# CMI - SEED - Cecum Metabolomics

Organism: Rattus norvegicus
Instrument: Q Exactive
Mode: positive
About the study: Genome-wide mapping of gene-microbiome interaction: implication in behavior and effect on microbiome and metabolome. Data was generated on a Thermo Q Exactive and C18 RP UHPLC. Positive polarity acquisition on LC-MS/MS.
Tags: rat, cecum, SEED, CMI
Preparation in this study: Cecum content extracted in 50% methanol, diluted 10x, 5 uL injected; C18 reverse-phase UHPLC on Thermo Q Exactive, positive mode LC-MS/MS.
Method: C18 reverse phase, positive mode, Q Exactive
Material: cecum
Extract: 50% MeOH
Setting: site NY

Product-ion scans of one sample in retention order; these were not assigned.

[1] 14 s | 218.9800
(84.081,11) (84.960,31) (116.988,6) (134.999,31) (153.009,11) (159.050,7) (162.993,29) (172.978,23) (177.061,9) (182.962,11) (190.988,170) (191.990,23) (200.973,184) (201.974,26) (218.983,1000)

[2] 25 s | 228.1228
(69.070,61) (70.065,198) (72.081,73) (81.034,83) (83.060,62) (84.044,58) (84.081,322) (86.097,297) (97.029,62) (99.044,117) (100.076,76) (108.044,219) (114.055,124) (126.055,70) (142.086,67) (154.050,90) (157.061,115) (164.107,87) (182.117,1000) (183.122,64) (210.112,116) (228.121,838)

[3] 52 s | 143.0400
(60.958,13) (60.987,22) (72.937,10) (78.997,68) (83.930,17) (84.960,707) (97.008,219) (102.013,94) (102.948,10) (102.970,122) (119.951,16) (120.023,1000) (120.981,24)

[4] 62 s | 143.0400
(60.958,11) (60.987,41) (78.997,39) (84.960,588) (97.008,225) (98.060,120) (102.013,94) (102.948,10) (102.970,104) (120.023,1000) (120.981,32) (121.027,13) (125.986,11)

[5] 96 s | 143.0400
(60.987,12) (78.997,55) (83.930,13) (84.960,535) (97.007,205) (102.013,96) (102.970,95) (120.023,1000) (120.981,19) (121.027,10) (143.040,13)

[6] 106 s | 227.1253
(71.926,38) (73.035,41) (74.031,41) (90.976,106) (157.061,249) (227.125,1000)

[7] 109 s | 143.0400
(60.987,38) (78.997,75) (84.960,641) (97.008,245) (102.013,108) (102.970,124) (113.963,12) (120.023,1000) (120.980,12)

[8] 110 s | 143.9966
(56.965,10) (60.987,18) (62.929,11) (78.997,52) (84.960,1000) (97.007,214) (102.013,74) (102.970,192) (120.023,756) (120.981,41) (121.027,14) (121.966,90) (122.019,586)

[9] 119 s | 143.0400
(60.958,14) (60.987,13) (78.997,64) (84.960,513) (97.007,193) (102.013,104) (102.970,84) (120.023,1000) (120.980,25) (121.027,11) (143.041,11)

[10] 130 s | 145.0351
(62.929,36) (84.960,134) (97.008,73) (103.956,15) (104.009,36) (120.023,12) (121.966,144) (122.019,1000) (123.023,12) (145.035,12)

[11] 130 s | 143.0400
(60.958,13) (60.987,29) (72.081,13) (78.997,65) (84.960,421) (97.007,247) (102.013,106) (102.970,64) (120.023,1000) (120.980,12) (143.039,10)

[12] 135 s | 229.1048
(58.995,50) (70.066,115) (85.079,51) (119.909,62) (229.105,1000)
